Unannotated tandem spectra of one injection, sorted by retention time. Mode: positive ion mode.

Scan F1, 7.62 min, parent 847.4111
mz,intensity
457.5442,100
458.5484,24
459.5540,6
551.7819,5
177.2018,3
105.0965,3
273.3372,3
251.2025,3
547.5911,2
569.8040,2
844.0787,2
552.7762,2

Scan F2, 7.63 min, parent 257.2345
mz,intensity
103.1393,100
163.1768,27
89.1153,22
111.1507,21
101.1237,21
115.1450,17
97.1249,11
112.1518,10
104.1440,9
218.2230,6
105.1001,6

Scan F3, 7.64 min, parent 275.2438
mz,intensity
103.1396,100
111.1479,43
165.1895,32
240.8937,32
151.1683,29
141.1805,26

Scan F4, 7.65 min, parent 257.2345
mz,intensity
103.1386,100
163.1781,23
111.1493,20
104.1420,12
93.1293,12
106.1023,11
115.1466,11
133.1510,9
97.1268,7

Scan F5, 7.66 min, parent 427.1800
mz,intensity
273.1993,100
274.2023,22
241.2569,7
203.2215,6
253.2100,6
155.2048,6
366.4011,6
301.2957,6
91.1082,6
251.2018,6
134.1765,6
163.1633,5
230.2350,5
127.1099,5
129.1517,5
147.1652,5
223.2678,5
307.3846,5

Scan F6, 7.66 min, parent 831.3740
mz,intensity
427.4668,100
428.4736,36
251.2025,21
252.2055,13
445.4976,12
273.2005,11
405.4762,10
429.4695,10
513.5704,8
341.3244,7
414.6910,7
177.2033,6
514.5662,6
406.4791,6
470.5092,6
216.1680,6
291.8976,6
463.6579,6

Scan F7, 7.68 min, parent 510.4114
mz,intensity
493.7199,100
494.7244,53
283.3526,51
177.2021,26
177.2214,19
133.1681,17
221.2760,16
105.0995,11
495.7237,9
449.6691,6
178.2000,4
351.4172,4
175.2164,4
267.3058,4
123.1212,4
134.1717,4
178.2269,4
266.3105,4

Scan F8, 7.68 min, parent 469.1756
mz,intensity
449.6627,100
177.2015,87
427.4685,83
466.6991,74
105.0979,58
450.6685,46
257.2289,39
239.2938,28
123.1198,28
379.3362,27
439.4350,27
178.2040,27
275.2520,26
361.3183,25
428.4700,22
385.3585,20
201.2354,19
141.1078,19

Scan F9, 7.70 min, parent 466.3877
mz,intensity
449.6652,100
239.2983,34
427.4703,22
450.6698,21
177.2013,21
251.2017,18
133.1689,17
177.2192,9
105.0982,7
451.6753,6
428.4682,5
221.2760,4
240.3011,3
153.1632,3
195.2447,3
185.1281,3
273.2015,3
123.1228,3

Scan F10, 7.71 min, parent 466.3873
mz,intensity
449.6653,100
427.4695,48
239.2981,33
133.1689,24
450.6695,23
251.2054,17
177.2008,15
428.4715,14
177.2194,12
273.1960,5
240.3016,5
105.0982,4
252.2083,4
451.6730,4
175.1245,4
157.0986,3
281.2560,3
103.1164,3

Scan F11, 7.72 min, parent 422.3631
mz,intensity
251.2040,100
195.2442,41
252.2075,15
133.1682,15
222.2505,7
152.1556,7
177.2211,6
153.1638,4
278.3491,4
107.1362,4
175.1231,4
196.2489,3
240.2711,3
215.1617,2
269.2235,2
151.1870,2
405.4760,2

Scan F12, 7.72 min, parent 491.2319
mz,intensity
177.2015,100
105.0985,19
178.2077,15
248.2846,10
175.1229,8
322.3956,7
435.6522,6
133.1786,6
459.4667,5
149.1090,5
266.3086,5
320.3299,5
181.2324,4
199.1820,4
319.3311,4
373.4609,4
107.1086,4
157.2058,4

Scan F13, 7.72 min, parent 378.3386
mz,intensity
151.1910,100
133.1669,21
152.1927,9
89.1166,6
107.1345,4
105.0989,4
134.1733,4
111.1136,3
143.0329,3
161.1981,3
157.0762,3
179.2193,3
364.9410,3
337.3092,3

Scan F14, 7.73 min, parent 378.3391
mz,intensity
151.1906,100
133.1687,21
152.1951,6

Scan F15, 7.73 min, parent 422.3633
mz,intensity
251.2043,100
195.2449,36
252.2092,15
133.1680,11
222.2508,7
237.2601,6
405.4674,6
153.1661,5
177.2220,5
196.2493,5
152.1567,4
233.1808,4
294.3666,4
95.1112,3
293.3503,3
134.1751,3
215.1610,3
175.1231,3

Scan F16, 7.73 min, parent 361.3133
mz,intensity
163.1769,100
105.0986,58
151.1905,34
164.1816,21
133.1711,19
106.1044,10
107.1049,7
108.1464,6
152.1942,5
288.2803,5
116.1248,5
191.1200,5
89.1185,4
204.2010,4
233.2446,4
149.1115,4
259.2926,4
282.3445,4

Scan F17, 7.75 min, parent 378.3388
mz,intensity
151.1910,100
133.1681,23
152.1923,12
337.3800,9
357.4114,5
179.2187,4
339.3972,4
251.2096,4
338.3245,4
101.1189,3
229.1713,3
250.2361,3
213.1794,3
355.4231,3
107.1375,3
150.9116,3
201.2351,3
299.3695,3

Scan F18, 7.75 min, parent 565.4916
mz,intensity
529.8320,100
547.8519,59
530.8373,41
548.8565,31
129.1698,21
111.1487,19
91.1109,14
531.8375,13
548.7719,12
549.8649,11
93.1294,10
115.1467,9

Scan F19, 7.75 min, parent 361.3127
mz,intensity
163.1782,100
105.0988,31
164.1821,19
151.1911,11
133.1666,7
321.3103,5
127.1594,4
261.2466,3
359.2043,3
106.1056,3
131.1644,3
134.1007,3
135.1229,3
213.2106,3
278.2890,3
342.4023,3
145.1817,3
107.1375,3

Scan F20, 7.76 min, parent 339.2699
mz,intensity
337.3143,100
205.2546,11
294.9265,8
228.2780,8
201.1461,7
163.1763,7
211.2232,7
105.1357,7
161.1957,7
111.1452,7
217.1724,6
301.3370,4

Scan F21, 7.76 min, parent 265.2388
mz,intensity
149.1564,100
204.2352,68
153.1701,66
123.1216,61
99.0477,55
224.2693,53
91.1081,45

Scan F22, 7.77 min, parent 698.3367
mz,intensity
177.2021,100
201.2387,72
401.4703,59
377.4319,42
273.3403,38
428.5107,23
328.3926,22
178.2063,18
365.3654,17
473.5718,17
255.3184,15
202.2402,13
528.6284,12
183.2152,12
228.2772,12
111.1125,11
328.8950,11
601.7017,11

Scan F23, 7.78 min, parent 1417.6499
mz,intensity
1414.6503,100
1415.6520,95
201.2372,72
1413.6569,57
401.4667,53
377.4325,49
177.2009,41
378.4379,35
255.3181,24
273.3427,22
601.6970,18
202.2418,17
1042.1798,17
256.3228,16
578.6599,16
777.8979,15
183.2155,14
577.6635,14

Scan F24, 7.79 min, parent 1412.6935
mz,intensity
201.2382,100
177.2018,66
401.4700,63
377.4330,52
255.3181,35
601.7021,31
273.3421,30
402.4741,26
111.1130,26
577.6631,24
378.4357,20
183.2154,18
256.3239,13
129.1351,13
473.5695,12
584.6821,12
383.4469,9
583.6768,9

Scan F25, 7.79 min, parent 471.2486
mz,intensity
427.4718,100
175.1267,66
319.3317,53
428.4751,52
435.6565,34
133.1694,30
320.3297,24
340.4180,21
221.7745,19
439.6536,19
204.1556,18
351.9125,18
144.1675,16
221.2728,16
265.3320,16
92.1191,15
205.2169,15
211.1914,15

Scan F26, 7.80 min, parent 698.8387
mz,intensity
365.3641,100
366.3656,25
177.2001,20
685.9673,18
377.4337,16
201.2376,16
696.8671,16
631.9002,15
673.8196,14
337.3112,14
241.2920,13
273.3403,12
401.4738,11
343.3700,10
199.2242,9
127.1549,9
203.2586,9
189.2277,8

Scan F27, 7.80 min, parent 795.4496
mz,intensity
577.6641,100
129.1356,97
792.0334,85
669.7719,78
101.1197,72
670.7771,70
337.3239,68
455.5130,64
177.2011,58
216.2697,58
671.7872,57
709.8582,57
338.3243,54
737.9872,54
469.5330,52
563.7101,52
631.7516,52
111.1129,51

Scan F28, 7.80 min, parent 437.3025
mz,intensity
251.2041,100
133.1705,51
273.1991,44
252.2066,41
155.1951,28
267.2922,26
297.3650,26
282.3513,24
280.2499,23
187.2032,22
129.0660,20
311.3886,20
99.0457,19
199.2495,19
223.2400,19
379.3701,19

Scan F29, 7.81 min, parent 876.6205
mz,intensity
471.5651,100
860.1827,93
861.1915,52
537.7226,41
472.5683,28
219.2583,26
299.3322,26
397.4677,23
538.7249,23
510.6906,22
795.9909,19
284.3465,18
212.1839,17
470.0009,17
511.6888,17
210.1868,16
251.2222,16
318.3104,16

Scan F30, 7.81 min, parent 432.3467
mz,intensity
251.2030,100
199.2439,60
146.1827,56
149.1407,56
252.2098,52
97.1195,50
149.1145,50
429.4180,50
115.1475,48
217.2428,46
101.1249,44
93.1297,42
309.9636,42
181.1255,40
183.1384,40
282.3179,40

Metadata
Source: Homo sapiens
Acquired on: maXis
Material: skin swab
Study: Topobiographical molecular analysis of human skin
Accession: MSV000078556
